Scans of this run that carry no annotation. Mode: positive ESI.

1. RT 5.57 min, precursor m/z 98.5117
96.0092 [100]
87.0041 [72]
88.0048 [6]
97.0074 [6]
90.9497 [3]
86.0050 [3]

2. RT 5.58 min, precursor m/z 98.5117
87.0040 [100]
96.0086 [70]
97.0087 [14]
86.0060 [7]
90.9464 [5]
77.9994 [5]
88.0037 [5]
87.1211 [4]
87.0840 [3]
88.9478 [3]
96.9821 [2]

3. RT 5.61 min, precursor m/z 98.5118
96.0090 [100]
87.0040 [99]
97.0083 [16]
88.0023 [4]
95.0135 [4]
90.9478 [3]
74.9369 [3]

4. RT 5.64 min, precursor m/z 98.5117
87.0038 [100]
96.0088 [69]
86.0060 [13]
97.0111 [8]
90.9466 [7]
95.0165 [4]
77.9983 [4]
88.0047 [4]

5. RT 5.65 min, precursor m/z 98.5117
96.0092 [100]
87.0041 [99]
97.0112 [20]
86.0063 [10]
90.9494 [8]
88.0040 [5]
77.9960 [5]
87.1122 [4]
77.0022 [4]
95.0118 [3]
86.9430 [2]

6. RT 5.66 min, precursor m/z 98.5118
87.0037 [100]
96.0087 [42]
87.0644 [5]

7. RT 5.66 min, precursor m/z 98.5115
96.0088 [100]
87.0035 [77]
97.0086 [18]
95.0116 [12]
90.9459 [5]
86.0083 [3]
88.0036 [3]

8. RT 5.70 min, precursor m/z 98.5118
96.0090 [100]
87.0039 [83]
97.0094 [17]
86.9820 [5]
87.0939 [5]
88.0000 [5]
87.0572 [5]
89.0040 [4]

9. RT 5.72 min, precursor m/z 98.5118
96.0090 [100]
87.0032 [90]
97.0092 [12]
90.9460 [5]
95.0118 [4]
87.0686 [4]
89.0063 [3]
77.9993 [3]
88.0049 [2]
89.0909 [2]
89.9652 [2]

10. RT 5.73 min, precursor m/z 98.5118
96.0091 [100]
87.0036 [66]
86.0067 [8]
97.0093 [8]
95.0115 [8]
77.9987 [3]

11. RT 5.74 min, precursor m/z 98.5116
87.0029 [100]
96.0088 [92]
97.0094 [14]
77.9968 [6]
90.9485 [4]
91.9443 [3]

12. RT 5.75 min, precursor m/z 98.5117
96.0087 [100]
87.0039 [91]
88.0058 [9]
95.0107 [5]
90.9493 [5]
86.0074 [3]
96.1317 [3]
78.9995 [3]
89.9617 [2]

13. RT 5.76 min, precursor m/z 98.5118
96.0093 [100]
87.0045 [61]
90.9487 [10]
86.0046 [6]
83.0024 [5]
89.9398 [5]
96.1279 [5]
95.0096 [4]
86.8783 [4]
89.9585 [3]
91.9652 [2]

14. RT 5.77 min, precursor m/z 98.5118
96.0090 [100]
87.0044 [81]
97.0100 [20]
95.0109 [11]
90.9472 [10]
78.0007 [10]
90.0139 [5]
86.0145 [4]
88.0059 [4]
87.0543 [4]

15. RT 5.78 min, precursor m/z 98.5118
87.0035 [100]
96.0088 [82]
97.0086 [16]
90.9473 [12]
95.0118 [12]
77.9991 [4]
87.0834 [4]
88.0027 [4]
89.9502 [4]
88.9533 [2]

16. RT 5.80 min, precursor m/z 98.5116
96.0084 [100]
87.0039 [88]
97.0098 [22]
88.0037 [17]
87.0791 [5]
88.0229 [5]
87.0993 [3]
90.9495 [2]

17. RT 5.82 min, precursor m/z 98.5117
96.0093 [100]
87.0035 [46]
97.0108 [8]
86.0078 [8]
88.0037 [4]
95.0129 [4]
90.9479 [3]
77.9982 [2]

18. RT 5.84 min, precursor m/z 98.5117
87.0035 [100]
96.0095 [85]
97.0080 [12]
77.9989 [11]
95.0114 [9]
86.0086 [4]
87.0941 [3]
96.1017 [3]

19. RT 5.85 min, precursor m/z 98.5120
87.0043 [100]
96.0091 [97]
97.0088 [24]
95.0116 [10]
96.1204 [5]
89.0015 [5]
78.0000 [3]

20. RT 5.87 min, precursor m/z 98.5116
87.0033 [100]
96.0095 [92]
97.0083 [42]
88.0025 [11]
86.0070 [10]
95.0112 [7]
92.9968 [7]
92.9466 [4]
90.9449 [4]
77.9984 [4]
93.1164 [3]

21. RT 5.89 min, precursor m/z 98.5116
96.0086 [100]
87.0038 [91]
97.0092 [16]
95.0138 [10]
86.0044 [9]
88.0027 [6]
90.9441 [5]
92.9491 [4]

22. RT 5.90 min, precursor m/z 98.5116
96.0088 [100]
87.0038 [96]
97.0114 [6]
90.9441 [4]
87.0798 [4]
86.0061 [3]
96.0639 [3]
77.9989 [2]

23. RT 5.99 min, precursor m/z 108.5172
96.0085 [100]
87.0041 [84]
105.0133 [17]
95.0109 [16]
86.0058 [15]
77.9989 [6]
98.0162 [6]
90.1270 [3]
95.9846 [2]
97.0251 [2]
90.8959 [2]

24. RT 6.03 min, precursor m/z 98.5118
96.0082 [100]
87.0031 [67]
90.9466 [7]
86.0057 [5]
76.9996 [4]
88.0053 [4]
97.0098 [4]
95.0075 [4]
81.9377 [2]

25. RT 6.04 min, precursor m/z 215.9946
191.9970 [100]
131.9707 [46]
150.9705 [43]
149.9834 [34]
192.9667 [26]
173.9843 [25]
92.8958 [16]
209.0456 [15]
132.9572 [13]
151.9390 [12]
132.9316 [11]
133.9397 [11]
211.0033 [11]
174.9553 [10]
116.9708 [10]
129.9949 [10]
210.0044 [9]
146.9704 [9]
150.9433 [9]
172.9540 [8]
150.0122 [8]
214.2160 [8]

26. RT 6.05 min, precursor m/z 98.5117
96.0096 [100]
87.0039 [77]
97.0100 [13]
95.0152 [6]
84.0032 [3]
88.0015 [3]
94.0273 [3]
86.0041 [2]

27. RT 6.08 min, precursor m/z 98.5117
96.0090 [100]
87.0038 [76]
97.0088 [12]
86.0070 [7]
95.0107 [4]
90.9479 [3]

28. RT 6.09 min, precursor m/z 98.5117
96.0088 [100]
87.0039 [85]
97.0101 [11]
95.0103 [5]
86.0053 [4]
77.9962 [2]
90.9420 [2]

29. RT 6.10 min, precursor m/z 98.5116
96.0088 [100]
87.0036 [69]
97.0097 [11]
90.9467 [5]
86.0079 [4]
95.0112 [3]
88.9486 [2]
77.9980 [2]

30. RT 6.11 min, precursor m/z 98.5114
96.0087 [100]
87.0041 [91]
97.0109 [13]
90.9465 [5]
95.0148 [4]
77.9988 [4]
87.0692 [2]

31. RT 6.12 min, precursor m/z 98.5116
87.0038 [100]
96.0083 [77]
97.0091 [30]
88.0028 [16]
90.9484 [7]
88.9514 [6]
86.0079 [5]
93.9588 [4]
77.9976 [4]
87.1135 [4]
95.1124 [4]
84.0017 [4]
89.9511 [3]
91.0055 [3]
78.9976 [3]

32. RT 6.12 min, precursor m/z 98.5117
96.0092 [100]
87.0034 [85]
97.0089 [8]
86.0065 [6]
95.0107 [3]
88.0055 [3]

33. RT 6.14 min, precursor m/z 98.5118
96.0095 [100]
87.0047 [99]
97.0094 [13]
90.9479 [6]
87.0460 [5]
86.0043 [4]
96.0546 [3]

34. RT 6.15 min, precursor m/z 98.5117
96.0103 [100]
87.0038 [94]
97.0095 [23]
77.9975 [16]
95.0123 [11]
88.0018 [7]
96.1347 [5]
95.1292 [5]
95.8949 [4]
96.1101 [4]

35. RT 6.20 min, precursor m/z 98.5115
87.0040 [100]
96.0084 [65]
90.9476 [7]
97.0102 [7]
88.0005 [6]
78.0004 [5]
96.0816 [3]
95.0130 [3]
95.9601 [2]
93.0652 [2]

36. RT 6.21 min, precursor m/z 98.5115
87.0038 [100]
96.0099 [72]
86.0051 [8]
90.9505 [8]
97.0087 [7]
92.9471 [5]
95.0114 [4]
96.0509 [3]

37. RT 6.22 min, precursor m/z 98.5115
96.0085 [100]
87.0039 [80]
88.0033 [9]
97.0094 [7]
87.1062 [4]
92.9962 [3]
90.9479 [3]
86.0092 [2]

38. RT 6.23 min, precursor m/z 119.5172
117.0130 [100]
113.9619 [51]
108.0113 [22]
111.9690 [21]
109.0083 [20]
89.9657 [19]
114.0371 [18]
85.0065 [17]
93.9590 [15]
90.9461 [14]
78.9294 [14]
97.0274 [14]
100.9426 [13]
112.9657 [13]
106.0340 [12]
108.9564 [12]

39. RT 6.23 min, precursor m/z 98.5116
96.0088 [100]
87.0040 [64]
77.9993 [7]
90.9479 [7]
97.0091 [6]
95.0096 [3]
86.0058 [3]

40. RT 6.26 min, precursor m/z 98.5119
87.0042 [100]
96.0090 [92]
97.0100 [22]
77.9991 [10]
86.0074 [8]
90.9461 [7]
88.0379 [5]
95.0089 [5]
89.9661 [3]
88.0056 [3]
88.9501 [2]
94.0472 [2]

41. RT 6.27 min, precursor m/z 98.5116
87.0041 [100]
96.0087 [100]
97.0076 [18]
77.9992 [10]
90.9456 [6]
88.0046 [5]
92.9481 [3]

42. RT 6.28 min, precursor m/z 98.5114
87.0035 [100]
96.0083 [96]
97.0096 [15]
95.0112 [10]
86.0064 [9]
90.9498 [4]
78.9980 [4]
77.9992 [3]
88.0053 [2]

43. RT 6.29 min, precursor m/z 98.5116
96.0088 [100]
87.0037 [75]
77.9984 [15]
86.0052 [11]
95.0073 [7]
97.0066 [5]
94.8923 [5]
88.0058 [3]
89.9392 [2]

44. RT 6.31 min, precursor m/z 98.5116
87.0040 [100]
96.0087 [93]
97.0085 [23]
88.0064 [14]
86.0085 [13]
77.9964 [5]
88.9540 [3]

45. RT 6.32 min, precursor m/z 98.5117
96.0092 [100]
87.0035 [71]
77.9987 [8]
97.0106 [6]
95.0118 [6]
90.9445 [4]
80.0040 [4]
86.0033 [4]
86.9148 [4]
89.9618 [3]
88.9515 [3]
92.9482 [2]

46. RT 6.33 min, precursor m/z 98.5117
96.0085 [100]
87.0041 [90]
97.0069 [13]
77.9991 [12]
90.9463 [11]
95.9877 [9]
88.0039 [6]
89.0018 [6]
91.9455 [5]
86.0076 [4]
96.0837 [4]

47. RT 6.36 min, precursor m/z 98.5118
87.0037 [100]
96.0097 [86]
97.0107 [16]
88.0013 [6]
90.9465 [5]
96.1111 [4]
95.0112 [4]
74.9421 [3]
87.1161 [3]
86.0069 [3]
94.9018 [3]

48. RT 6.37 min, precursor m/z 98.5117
96.0089 [100]
87.0035 [89]
97.0101 [19]
95.0112 [18]
90.9442 [7]
86.0021 [5]
90.0101 [5]
77.9991 [5]
88.0063 [4]
92.9491 [4]
82.9941 [3]

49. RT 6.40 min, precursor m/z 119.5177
105.0156 [100]
108.0106 [93]
96.0076 [71]
113.9588 [68]
74.9494 [55]
77.9986 [54]
95.0103 [54]
87.0042 [46]
113.9478 [46]
114.9763 [46]
117.0124 [41]
115.9453 [35]
108.9138 [30]
78.9286 [19]

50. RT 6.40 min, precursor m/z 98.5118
87.0040 [100]
96.0091 [96]
95.0111 [9]
90.9470 [9]
78.0001 [4]
88.0042 [4]
82.9951 [4]
86.9079 [3]
95.9485 [2]
86.9808 [2]

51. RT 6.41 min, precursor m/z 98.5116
96.0087 [100]
87.0038 [91]
97.0084 [17]
90.9467 [14]
86.0068 [9]
95.0128 [7]
77.9991 [5]
82.1125 [5]
88.0035 [4]
94.9863 [4]
82.9957 [4]
79.0010 [3]
74.9308 [3]
89.9442 [2]

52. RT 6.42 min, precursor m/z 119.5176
113.9621 [100]
116.0174 [60]
117.0127 [60]
97.0263 [53]
96.0099 [43]
88.9691 [30]
110.9825 [25]
90.9440 [22]

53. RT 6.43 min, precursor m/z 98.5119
96.0088 [100]
87.0036 [88]
77.9983 [9]
90.9473 [9]
88.0016 [8]
90.0077 [5]
86.0044 [5]
74.9387 [5]
95.0094 [4]
88.9531 [3]
88.0275 [3]
87.8779 [2]

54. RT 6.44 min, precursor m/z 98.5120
87.0044 [100]
96.0095 [86]
86.0078 [11]
97.0091 [5]
95.0105 [4]
89.9623 [2]

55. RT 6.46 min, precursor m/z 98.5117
96.0084 [100]
87.0042 [94]
97.0101 [10]
95.0103 [8]
90.9461 [7]
88.0233 [4]

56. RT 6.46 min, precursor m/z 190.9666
167.9519 [100]
90.9015 [22]
185.9610 [22]
149.9339 [20]
105.9633 [19]
151.9813 [16]
169.9607 [13]
172.1323 [13]
163.1057 [12]
107.9617 [11]
148.0818 [11]
128.9996 [10]
186.9376 [10]
108.9015 [9]
117.0505 [9]
174.0112 [9]
131.9285 [9]
151.9373 [8]
168.9475 [5]
125.9688 [5]
174.9653 [5]

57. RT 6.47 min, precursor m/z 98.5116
87.0039 [100]
96.0087 [81]
77.9980 [9]
95.0160 [6]
97.0104 [5]
88.9506 [4]
90.9444 [4]
86.0058 [4]
89.9663 [4]
92.9437 [2]

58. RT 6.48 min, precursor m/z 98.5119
96.0090 [100]
87.0038 [58]
97.0096 [16]
90.9488 [8]
88.0042 [5]
77.9973 [4]

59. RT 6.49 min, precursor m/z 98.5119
96.0099 [100]
87.0047 [58]
97.0076 [17]
78.0011 [8]
93.0037 [4]
88.0046 [4]
95.0108 [4]
90.9460 [2]

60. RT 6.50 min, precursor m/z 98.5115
87.0033 [100]
96.0087 [68]
78.0000 [11]
97.0058 [7]
88.0026 [6]
79.9432 [5]
95.0107 [5]
87.0881 [4]
87.1165 [4]
88.0569 [4]

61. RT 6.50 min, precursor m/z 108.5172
96.0092 [100]
87.0040 [94]
86.0061 [32]
95.0103 [18]
105.0144 [17]
97.0087 [5]
98.0112 [4]
90.9459 [3]
89.0019 [2]
77.9984 [2]
88.9428 [2]
97.9529 [2]
99.9468 [2]

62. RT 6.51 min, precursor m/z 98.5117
87.0042 [100]
96.0089 [93]
86.0051 [17]
97.0095 [12]
95.0121 [9]
90.9466 [5]
96.0723 [4]
77.9971 [3]

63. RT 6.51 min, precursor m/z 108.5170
96.0096 [100]
87.0040 [85]
95.0106 [25]
86.0068 [24]
105.0151 [10]
78.0002 [5]
98.0141 [4]
76.9996 [4]
99.9478 [4]
104.0149 [3]
87.0623 [3]
90.9033 [3]
97.0408 [3]
90.1235 [2]
95.9559 [2]
90.9468 [2]

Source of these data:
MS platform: maXis
Run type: blank
Method: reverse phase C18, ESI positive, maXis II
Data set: twin study
MassIVE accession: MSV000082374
